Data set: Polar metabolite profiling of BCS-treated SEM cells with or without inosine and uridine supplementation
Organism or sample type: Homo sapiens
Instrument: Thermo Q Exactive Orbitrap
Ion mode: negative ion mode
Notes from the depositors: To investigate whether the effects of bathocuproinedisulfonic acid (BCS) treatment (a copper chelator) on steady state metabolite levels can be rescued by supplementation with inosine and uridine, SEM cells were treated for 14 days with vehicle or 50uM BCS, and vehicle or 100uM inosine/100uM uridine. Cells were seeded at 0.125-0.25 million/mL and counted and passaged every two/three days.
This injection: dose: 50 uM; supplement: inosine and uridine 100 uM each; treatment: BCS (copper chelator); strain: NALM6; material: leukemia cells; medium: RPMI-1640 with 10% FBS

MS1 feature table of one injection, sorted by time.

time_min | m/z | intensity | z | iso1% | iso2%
0.42 | 134.037 | 5.3e4 | - | - | -
0.42 | 136.053 | 4.3e4 | - | - | -
0.42 | 530.465 | 4.1e4 | - | - | -
0.42 | 92.027 | 3.9e4 | - | - | -
0.44 | 152.048 | 3.0e4 | - | - | -
0.44 | 110.037 | 2.8e4 | - | - | -
0.44 | 169.027 | 2.8e4 | - | - | -
0.46 | 190.037 | 2.9e4 | - | - | -
0.48 | 141.022 | 4.0e4 | - | - | -
0.48 | 155.019 | 2.9e4 | - | - | -
0.50 | 197.978 | 3.9e4 | - | - | -
0.52 | 204.914 | 4.3e4 | - | - | -
0.52 | 194.047 | 2.7e4 | - | - | -
0.56 | 124.005 | 3.0e4 | - | - | -
0.56 | 166.958 | 2.7e4 | - | - | -
0.66 | 129.021 | 6.3e5 | - | - | -
0.66 | 89.024 | 5.5e5 | - | - | -
0.66 | 177.093 | 3.5e4 | - | - | -
0.66 | 139.977 | 2.9e4 | - | - | -
0.68 | 112.989 | 1.4e5 | - | - | -
0.68 | 394.938 | 4.0e4 | - | - | -
0.72 | 128.037 | 1.0e6 | - | - | -
0.74 | 141.093 | 2.6e4 | - | - | -
0.76 | 365.975 | 2.9e4 | - | - | -
0.76 | 90.028 | 2.8e4 | - | - | -
0.76 | 179.996 | 2.7e4 | - | - | -
0.80 | 217.043 | 4.5e4 | - | - | -
0.80 | 139.011 | 3.4e4 | - | - | -
0.80 | 767.547 | 3.3e4 | - | - | -
0.80 | 111.058 | 2.9e4 | - | - | -
0.82 | 112.989 | 1.3e5 | - | - | -
0.86 | 141.022 | 3.3e4 | - | - | -
0.86 | 438.966 | 2.9e4 | - | - | -
0.86 | 130.089 | 2.8e4 | - | - | -
0.88 | 227.093 | 2.8e4 | - | - | -
0.92 | 237.077 | 3.2e4 | - | - | -
0.94 | 159.104 | 2.7e4 | - | - | -
0.94 | 101.036 | 2.6e4 | - | - | -
0.96 | 211.098 | 3.0e4 | - | - | -
0.98 | 89.024 | 5.3e5 | - | - | -
1.00 | 128.037 | 9.5e5 | - | - | -
1.00 | 106.042 | 3.0e5 | - | - | -
1.00 | 112.989 | 1.4e5 | - | - | -
1.00 | 167.018 | 3.9e4 | - | - | -
1.00 | 148.053 | 3.8e4 | - | - | -
1.00 | 139.011 | 3.4e4 | - | - | -
1.00 | 120.058 | 2.9e4 | - | - | -
1.02 | 309.916 | 3.0e4 | - | - | -
1.04 | 124.005 | 3.6e4 | - | - | -
1.04 | 745.560 | 3.0e4 | - | - | -
1.08 | 147.021 | 3.5e4 | - | - | -
1.08 | 136.053 | 3.2e4 | - | - | -
1.08 | 100.946 | 2.7e4 | - | - | -
1.10 | 365.994 | 3.8e4 | - | - | -
1.14 | 89.024 | 5.4e5 | - | - | -
1.14 | 208.986 | 3.3e4 | - | - | -
1.14 | 358.880 | 3.1e4 | - | - | -
1.14 | 297.917 | 2.9e4 | - | - | -
1.16 | 142.016 | 3.1e4 | - | - | -
1.16 | 185.970 | 2.8e4 | - | - | -
1.18 | 180.031 | 3.5e4 | - | - | -
1.18 | 283.191 | 2.9e4 | - | - | -
1.18 | 143.036 | 2.8e4 | - | - | -
1.18 | 243.160 | 2.7e4 | - | - | -
1.20 | 194.941 | 2.7e4 | - | - | -
1.22 | 172.026 | 2.8e4 | - | - | -
1.24 | 111.058 | 2.8e4 | - | - | -
1.26 | 228.014 | 2.8e4 | - | - | -
1.28 | 80.965 | 1.1e6 | - | - | -
1.28 | 128.037 | 1.0e6 | - | - | -
1.28 | 129.021 | 6.4e5 | - | - | -
1.28 | 309.916 | 2.9e4 | - | - | -
1.28 | 94.978 | 2.7e4 | - | - | -
1.30 | 141.022 | 4.4e4 | - | - | -
1.30 | 117.930 | 3.1e4 | - | - | -
1.30 | 179.996 | 2.9e4 | - | - | -
1.30 | 241.145 | 2.6e4 | - | - | -
1.32 | 76.970 | 3.6e5 | - | - | -
1.32 | 164.985 | 2.9e4 | - | - | -
1.32 | 118.024 | 2.8e4 | - | - | -
1.34 | 257.212 | 2.9e4 | - | - | -
1.36 | 430.973 | 2.7e4 | - | - | -
1.38 | 126.987 | 2.9e4 | - | - | -
1.38 | 90.028 | 2.8e4 | - | - | -
1.40 | 141.022 | 5.0e4 | - | - | -
1.40 | 309.153 | 2.8e4 | - | - | -
1.42 | 294.982 | 2.8e4 | - | - | -
1.44 | 124.005 | 3.0e4 | - | - | -
1.46 | 112.989 | 1.4e5 | - | - | -
1.46 | 139.011 | 3.4e4 | - | - | -
1.46 | 276.932 | 3.4e4 | - | - | -
1.46 | 159.104 | 3.0e4 | - | - | -
1.46 | 196.026 | 2.8e4 | - | - | -
1.47 | 201.114 | 3.4e4 | - | - | -
1.47 | 217.977 | 3.2e4 | - | - | -
1.47 | 745.561 | 3.0e4 | - | - | -
1.47 | 337.312 | 2.7e4 | - | - | -
1.47 | 185.970 | 2.7e4 | - | - | -
1.47 | 190.037 | 2.7e4 | - | - | -
1.49 | 197.997 | 3.6e4 | - | - | -
1.49 | 295.137 | 3.1e4 | - | - | -
1.49 | 380.906 | 3.0e4 | - | - | -
1.51 | 213.150 | 3.4e4 | - | - | -
1.53 | 132.058 | 1.3e5 | - | - | -
1.53 | 120.058 | 6.6e4 | - | - | -
1.53 | 133.042 | 3.2e4 | - | - | -
1.53 | 201.078 | 2.9e4 | - | - | -
1.55 | 211.098 | 3.3e4 | - | - | -
1.55 | 143.036 | 2.9e4 | - | - | -
1.55 | 227.166 | 2.8e4 | - | - | -
1.57 | 143.917 | 3.6e4 | - | - | -
1.57 | 349.205 | 3.4e4 | - | - | -
1.57 | 115.008 | 3.1e4 | - | - | -
1.57 | 169.015 | 3.1e4 | - | - | -
1.57 | 113.062 | 2.9e4 | - | - | -
1.57 | 190.017 | 2.9e4 | - | - | -
1.59 | 337.184 | 2.6e4 | - | - | -
1.61 | 186.115 | 4.2e4 | - | - | -
1.63 | 107.037 | 1.3e5 | - | - | -
1.63 | 163.064 | 1.1e5 | - | - | -
1.63 | 232.925 | 1.1e5 | - | - | -
1.63 | 134.037 | 9.3e4 | - | - | -
1.63 | 136.053 | 9.2e4 | - | - | -
1.63 | 152.048 | 5.9e4 | - | - | -
1.63 | 86.000 | 5.4e4 | - | - | -
1.63 | 82.041 | 5.2e4 | - | - | -
1.63 | 97.041 | 4.7e4 | - | - | -
1.63 | 159.068 | 4.6e4 | - | - | -
1.63 | 123.021 | 4.6e4 | - | - | -
1.63 | 157.052 | 4.1e4 | - | - | -
1.63 | 173.119 | 3.8e4 | - | - | -
1.63 | 173.047 | 3.5e4 | - | - | -
1.63 | 173.958 | 3.5e4 | - | - | -
1.63 | 142.016 | 3.2e4 | - | - | -
1.63 | 127.053 | 3.1e4 | - | - | -
1.63 | 194.941 | 3.0e4 | - | - | -
1.63 | 155.011 | 2.9e4 | - | - | -
1.65 | 112.989 | 1.6e5 | - | - | -
1.65 | 200.003 | 3.2e4 | - | - | -
1.65 | 130.016 | 2.9e4 | - | - | -
1.67 | 396.970 | 1.0e5 | - | - | -
1.67 | 458.909 | 4.7e4 | - | - | -
1.71 | 106.042 | 3.9e5 | - | - | -
1.71 | 228.161 | 8.3e4 | - | - | -
1.71 | 790.941 | 6.2e4 | - | - | -
1.71 | 625.443 | 5.6e4 | - | - | -
1.73 | 83.025 | 1.3e5 | - | - | -
1.73 | 638.958 | 1.0e5 | 2 | 64 | -
1.73 | 194.988 | 4.7e4 | - | - | -
1.73 | 181.993 | 4.5e4 | - | - | -
1.75 | 80.965 | 1.1e6 | - | - | -
1.75 | 258.985 | 1.5e5 | - | - | -
1.75 | 410.996 | 1.5e5 | - | - | -
1.75 | 707.143 | 9.9e4 | - | - | -
1.75 | 722.163 | 7.6e4 | - | - | -
1.77 | 867.521 | 4.1e5 | 1 | 52 | -
1.77 | 745.505 | 2.7e5 | - | - | -
1.77 | 842.513 | 1.5e5 | - | - | -
1.77 | 870.541 | 9.7e4 | - | - | -
1.77 | 769.507 | 9.1e4 | - | - | -
1.77 | 98.173 | 6.9e4 | - | - | -
1.77 | 338.973 | 4.7e4 | - | - | -
1.79 | 834.532 | 1.3e6 | - | - | -
1.79 | 819.521 | 1.2e6 | 1 | 48 | -
1.79 | 865.508 | 8.5e5 | 1 | 57 | -
1.79 | 76.970 | 4.5e5 | - | - | -
1.79 | 774.540 | 3.0e5 | - | - | -
1.79 | 771.522 | 2.4e5 | 1 | 43 | -
1.79 | 793.506 | 1.7e5 | - | - | -
1.79 | 844.528 | 1.4e5 | 1 | 84 | -
1.79 | 791.492 | 1.2e5 | - | - | -
1.79 | 462.257 | 1.0e5 | - | - | -
1.79 | 808.517 | 9.1e4 | - | - | -
1.79 | 872.546 | 7.3e4 | - | - | -
1.81 | 332.174 | 2.8e5 | - | - | -
1.83 | 747.520 | 1.4e6 | 1 | 74 | 26
1.83 | 484.305 | 1.0e6 | 1 | 28 | -
1.83 | 722.516 | 9.9e5 | - | - | -
1.83 | 534.301 | 3.3e5 | - | - | -
1.83 | 817.507 | 2.7e5 | 1 | 41 | -
1.85 | 654.304 | 1.8e6 | 1 | 31 | -
1.85 | 297.153 | 1.4e6 | 1 | 13 | -
1.85 | 868.576 | 1.2e6 | - | - | -
1.85 | 764.528 | 1.1e6 | 1 | 43 | -
1.85 | 810.532 | 7.3e5 | 1 | 50 | -
1.85 | 787.537 | 5.6e5 | - | - | -
1.85 | 284.260 | 5.1e5 | - | - | -
1.85 | 269.248 | 4.2e5 | - | - | -
1.85 | 312.291 | 3.7e5 | - | - | -
1.85 | 473.282 | 3.6e5 | - | - | -
1.85 | 813.552 | 3.4e5 | - | - | -
1.85 | 282.280 | 2.3e5 | - | - | -
1.85 | 313.164 | 2.0e5 | - | - | -
1.87 | 281.248 | 9.2e5 | - | - | -
1.87 | 857.524 | 6.4e5 | - | - | -
1.87 | 793.547 | 6.4e5 | - | - | -
1.87 | 738.510 | 4.2e5 | - | - | -
1.87 | 833.522 | 3.0e5 | - | - | -
1.89 | 846.592 | 1.8e6 | 1 | 42 | -
1.89 | 749.192 | 1.3e6 | - | - | -
